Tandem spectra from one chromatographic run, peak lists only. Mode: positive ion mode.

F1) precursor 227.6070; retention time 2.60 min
139.0531,16 145.0183,15 148.0580,9 161.0658,47 163.0289,16 174.0736,9 181.0409,14 183.0801,43 189.0433,13 205.0920,100 207.0542,40 207.0882,5 208.0581,5 218.1037,4

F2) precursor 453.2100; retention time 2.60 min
227.1032,3 393.2155,4 451.2167,51 453.2122,100

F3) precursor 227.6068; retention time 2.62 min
89.0618,5 139.0526,12 145.0197,25 148.0585,12 161.0648,43 163.0282,33 177.0477,6 181.0408,13 183.0785,38 189.0455,29 205.0923,100 206.0960,5 207.0543,47 208.0602,9

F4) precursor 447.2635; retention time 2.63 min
87.0450,6 89.0607,19 103.0397,29 133.0868,24 147.0658,8 177.1137,13 191.0918,6 221.1389,5 235.1178,7 383.2267,5 411.2227,5 429.2331,100 430.2372,24 447.2638,11

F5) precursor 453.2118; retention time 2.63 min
393.2104,11 451.2157,100 453.2118,14

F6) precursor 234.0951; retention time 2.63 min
120.0267,6 144.0349,7 147.0377,14 148.0569,11 158.9771,7 161.0661,33 168.0544,7 177.0423,6 183.0773,23 189.0439,6 192.0618,6 205.0915,40 207.0512,9 234.0952,100

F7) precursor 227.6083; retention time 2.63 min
121.1027,15 126.0443,21 139.0525,14 145.0160,17 161.0661,50 163.0303,35 181.0370,16 182.1222,10 183.0785,65 189.0465,20 191.1078,10 205.0920,100 207.0556,50 225.0652,12

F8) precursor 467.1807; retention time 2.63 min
207.0526,6 277.0896,7 349.1843,11 407.1897,21 408.1917,5 409.1838,8 465.1944,100 467.1843,80

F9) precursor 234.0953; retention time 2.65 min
124.9872,6 139.0518,6 147.0247,5 160.0404,10 161.0676,20 163.0042,5 163.0359,13 174.0753,6 183.0820,13 186.1213,6 191.0587,6 205.0142,5 205.0918,29 234.0933,100

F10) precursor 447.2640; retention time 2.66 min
87.0438,9 89.0606,27 103.0399,41 131.0717,6 133.0873,32 147.0663,8 177.1130,15 191.0918,5 221.1399,6 235.1166,6 393.2154,5 429.2342,100 430.2383,25 447.2615,13

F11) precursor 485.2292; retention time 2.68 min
180.1031,6 423.2289,31 424.2342,8 467.2188,11 482.2674,100 483.2743,29 485.2314,8

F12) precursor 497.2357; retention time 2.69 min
175.0588,1 213.0444,2 228.1166,1 231.0496,2 233.0719,2 277.1026,1 453.2029,1 494.2379,2 495.2001,3 495.2435,25 497.2351,100

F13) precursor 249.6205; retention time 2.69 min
139.0537,16 145.0179,20 161.0660,41 163.0298,31 174.0744,12 181.0388,13 183.0793,28 189.0462,15 196.0876,10 205.0935,68 207.0557,60 225.0653,12 227.1049,100 233.0711,53

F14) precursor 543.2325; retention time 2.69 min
163.0272,5 189.0457,4 207.0540,9 233.0701,11 251.0812,19 277.0938,8 303.1114,7 321.1232,4 365.1448,7 453.1924,5 497.2279,100 498.2322,20 499.2337,7 541.2816,4

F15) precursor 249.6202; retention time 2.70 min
145.0192,18 161.0666,25 163.0289,25 174.0717,10 181.0389,7 183.0796,33 189.0446,23 196.0868,8 205.0925,48 207.0556,37 208.0574,7 225.0616,6 227.1054,100 233.0703,31

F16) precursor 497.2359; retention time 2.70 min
92.0267,1 437.2437,1 467.9287,1 495.2400,23 497.2358,100

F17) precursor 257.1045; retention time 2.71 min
116.9657,17 117.0205,14 138.0320,23 139.0350,16 147.0385,35 160.0446,12 160.9939,13 179.0054,15 182.0580,15 204.0728,29 205.0201,30 222.0186,11 235.0925,26 257.1066,100

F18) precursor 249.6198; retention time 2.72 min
139.0533,15 145.0179,14 161.0660,29 163.0289,19 174.0747,8 181.0382,5 183.0789,33 189.0446,14 196.0870,12 205.0913,44 207.0555,34 225.0668,7 227.1051,100 233.0694,23

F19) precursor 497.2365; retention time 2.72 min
437.2352,10 495.2425,100 497.2377,34

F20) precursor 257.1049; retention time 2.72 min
89.0612,13 147.0371,32 160.0484,13 161.0618,15 168.0551,14 183.0838,18 196.0873,13 204.0093,12 205.0922,27 207.0556,12 235.0909,29 236.0824,13 249.0435,12 257.1049,100

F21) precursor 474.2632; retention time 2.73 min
89.0605,36 133.0870,41 177.1132,20 221.1393,6 459.2810,100 460.2844,13

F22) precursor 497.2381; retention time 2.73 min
437.2363,10 495.2421,100 497.2381,16

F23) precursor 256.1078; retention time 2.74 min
138.0336,10 147.0369,18 155.0494,10 159.0543,8 160.0466,21 161.0666,21 163.0330,7 174.0736,15 183.0811,9 204.0783,9 205.0934,22 227.1010,13 249.0466,9 256.1095,100

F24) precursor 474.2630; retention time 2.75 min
89.0606,42 103.0396,4 133.0870,41 177.1136,19 221.1398,6 459.2805,100 460.2843,14

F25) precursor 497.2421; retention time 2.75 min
437.2364,12 495.2414,100 497.2399,10

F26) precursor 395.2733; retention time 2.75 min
98.0602,9 121.1022,29 122.1033,9 124.0777,42 150.0911,34 206.1553,58 207.1587,12 209.1292,16 235.1435,12 291.2051,19 376.2628,100 377.2653,33 393.2098,18 395.2703,22

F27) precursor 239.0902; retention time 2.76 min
121.0345,7 125.0686,11 138.9548,10 161.0627,13 198.9326,11 208.0738,13 212.0889,10 216.1169,10 217.1170,12 218.9439,11 235.1201,9 239.0907,100

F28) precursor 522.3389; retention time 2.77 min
89.0606,50 133.0870,53 177.1132,24 221.1396,7 265.1655,4 503.3072,100 504.3106,20 505.3126,5 520.3336,94 522.3384,5

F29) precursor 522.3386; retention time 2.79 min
87.0448,4 89.0605,58 133.0869,58 177.1130,25 221.1391,8 265.1655,5 271.1318,7 503.3066,100 504.3101,22 505.3130,6 520.3331,92 522.3388,5

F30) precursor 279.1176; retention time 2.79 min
120.0821,14 138.0332,12 147.0385,59 159.0519,15 160.0436,26 161.0434,13 179.0013,23 182.0557,15 204.0746,33 205.0199,15 235.0934,17 249.0355,12 263.0607,14 279.1188,100

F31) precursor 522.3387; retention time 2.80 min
89.0606,51 133.0868,55 177.1130,24 221.1392,9 265.1654,5 271.1308,5 309.1900,4 503.3069,100 504.3098,22 505.3119,5 520.3333,93 522.3400,5

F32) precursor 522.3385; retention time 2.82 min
87.0447,4 89.0606,50 133.0870,49 177.1129,22 221.1393,6 503.3065,100 504.3102,22 505.3127,5 520.3331,94 522.3392,5

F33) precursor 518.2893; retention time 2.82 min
89.0607,43 133.0869,43 177.1132,20 221.1396,6 503.3070,100 504.3104,15

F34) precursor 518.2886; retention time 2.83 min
87.0455,4 89.0607,42 133.0869,46 177.1132,21 221.1392,8 265.1651,4 503.3065,100 504.3093,14

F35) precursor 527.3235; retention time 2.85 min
525.2887,100 527.3173,15

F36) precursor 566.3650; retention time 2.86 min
89.0605,34 133.0869,36 177.1132,15 221.1388,6 547.3329,69 548.3361,17 564.3594,100 566.3655,6

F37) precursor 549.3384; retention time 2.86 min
87.0450,7 89.0606,78 131.0713,5 133.0869,90 134.0909,5 175.0979,5 177.1133,50 221.1396,18 265.1650,8 309.1918,5 353.2170,5 503.3075,6 547.3328,100 549.3389,5

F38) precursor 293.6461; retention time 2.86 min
145.0176,30 161.0663,27 163.0301,36 183.0810,18 189.0451,40 196.0878,20 207.0549,54 218.1008,19 227.1050,19 233.0705,58 249.1172,25 251.0809,48 271.1310,100 277.0977,45

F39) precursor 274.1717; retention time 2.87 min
80.0553,11 89.0606,100 102.0694,13 107.0723,7 124.0822,15 133.0872,65 146.0954,4 155.1003,13 177.1130,16

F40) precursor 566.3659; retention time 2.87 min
89.0605,35 133.0869,38 177.1132,17 221.1396,6 547.3328,75 548.3358,20 549.3372,5 564.3595,100 566.3660,7

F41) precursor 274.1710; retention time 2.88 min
80.0542,21 87.0456,6 89.0608,100 90.0640,5 102.0680,26 117.0556,4 124.0825,16 133.0869,57 146.0955,13 154.9776,4 155.0991,16 175.0961,4 177.1124,29 221.1386,5

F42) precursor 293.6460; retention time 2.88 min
161.0669,24 163.0287,26 183.0787,21 189.0447,24 196.0864,21 205.0917,15 207.0558,46 218.1003,20 227.1069,15 233.0692,38 249.1185,29 251.0792,44 271.1311,100 277.0975,36

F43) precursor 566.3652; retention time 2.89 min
89.0605,32 133.0868,35 177.1133,16 221.1395,6 547.3331,75 548.3356,19 549.3383,4 564.3594,100 566.3647,6

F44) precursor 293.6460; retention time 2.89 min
145.0175,19 161.0666,24 163.0300,21 183.0803,27 189.0449,32 196.0884,36 205.0904,19 207.0543,54 218.1023,17 233.0712,39 249.1189,30 251.0822,56 271.1319,100 277.0962,46

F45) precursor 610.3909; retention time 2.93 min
89.0605,31 133.0868,33 177.1131,11 591.3585,42 592.3611,11 608.3850,100 610.3900,6

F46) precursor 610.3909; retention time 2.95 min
89.0605,26 133.0869,29 177.1132,13 221.1386,4 591.3586,52 592.3622,15 608.3857,100 610.3901,8

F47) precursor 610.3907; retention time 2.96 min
89.0606,24 133.0870,27 177.1132,13 221.1388,4 591.3590,51 592.3624,15 608.3862,100 610.3903,8

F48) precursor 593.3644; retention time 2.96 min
87.0447,7 89.0606,55 131.0719,5 133.0868,69 175.0979,4 177.1134,42 221.1390,14 265.1660,8 309.1917,7 353.2173,5 547.3340,4 591.3594,100 593.3663,6

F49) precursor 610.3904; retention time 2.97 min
89.0605,21 133.0868,26 177.1131,12 591.3588,49 592.3623,14 608.3855,100 610.3893,7

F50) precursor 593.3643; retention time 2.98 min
87.0443,6 89.0606,60 131.0715,4 133.0867,71 134.0902,4 175.0976,5 177.1129,43 221.1389,15 265.1659,8 309.1920,8 353.2183,5 547.3334,5 591.3591,100 593.3635,5

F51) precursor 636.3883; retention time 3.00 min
87.0449,13 89.0607,100 90.0634,6 131.0717,9 133.0869,91 134.0901,7 175.0972,6 177.1132,55 221.1388,21 265.1641,12 353.2177,10 547.3372,6 591.3578,6 636.3874,50

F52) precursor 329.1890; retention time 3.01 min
87.0450,7 89.0606,100 90.0654,9 133.0863,44 134.0912,5 144.0787,44 166.0910,48 175.0995,5 177.1135,22 188.1052,19 210.1183,7 221.1405,9 265.1653,5 283.1790,4

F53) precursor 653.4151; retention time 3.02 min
87.0451,6 89.0606,58 131.0715,5 133.0870,69 134.0907,4 175.0975,4 177.1131,27 221.1396,7 265.1649,5 309.1908,4 635.3850,95 636.3885,29 637.3905,7 653.4148,100

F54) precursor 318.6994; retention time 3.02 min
80.0554,18 87.0453,9 89.0606,100 102.0689,22 111.0742,4 124.0814,21 133.0870,88 146.0952,12 155.1007,23 168.1067,4 177.1139,41 199.1278,7 221.1388,9

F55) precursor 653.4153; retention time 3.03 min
87.0449,7 89.0606,60 131.0716,5 133.0871,71 177.1132,29 221.1395,9 265.1648,4 309.1922,4 635.3852,97 636.3885,30 637.3924,7 653.4152,100

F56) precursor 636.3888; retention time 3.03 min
87.0450,12 89.0606,89 131.0713,8 133.0869,100 134.0903,7 175.0965,6 177.1133,52 178.1165,7 221.1389,17 265.1668,11 309.1915,7 353.2183,8 397.2444,6 636.3881,49

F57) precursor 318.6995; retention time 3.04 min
80.0557,19 87.0450,7 89.0605,100 102.0688,22 124.0820,20 133.0869,88 134.0911,6 146.0952,7 155.1008,23 177.1133,42 199.1273,6 221.1406,9

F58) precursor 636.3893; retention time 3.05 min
87.0445,10 89.0607,90 131.0712,8 133.0868,100 134.0900,8 175.0972,8 177.1130,47 221.1390,16 265.1657,10 309.1920,8 353.2210,6 397.2433,4 591.3589,6 636.3881,47

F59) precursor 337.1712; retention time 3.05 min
89.0601,17 133.0868,13 144.0783,8 166.0919,12 177.1158,5 188.1046,8 207.0541,5 210.1161,4 218.1010,6 251.0792,5 277.0965,8 315.1579,7 329.1920,4 337.1716,100

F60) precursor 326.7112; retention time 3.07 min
87.0462,19 89.0615,100 102.0672,9 103.0372,21 111.0745,10 124.0813,18 131.0718,9 133.0859,75 164.0734,13 168.1107,9 177.1149,36 182.0852,17 199.1254,21 318.1935,9

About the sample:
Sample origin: Homo sapiens
Acquired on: maXis
Study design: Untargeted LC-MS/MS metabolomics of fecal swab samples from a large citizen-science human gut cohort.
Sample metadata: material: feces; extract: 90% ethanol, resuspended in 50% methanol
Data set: AmericanGut3K dataset
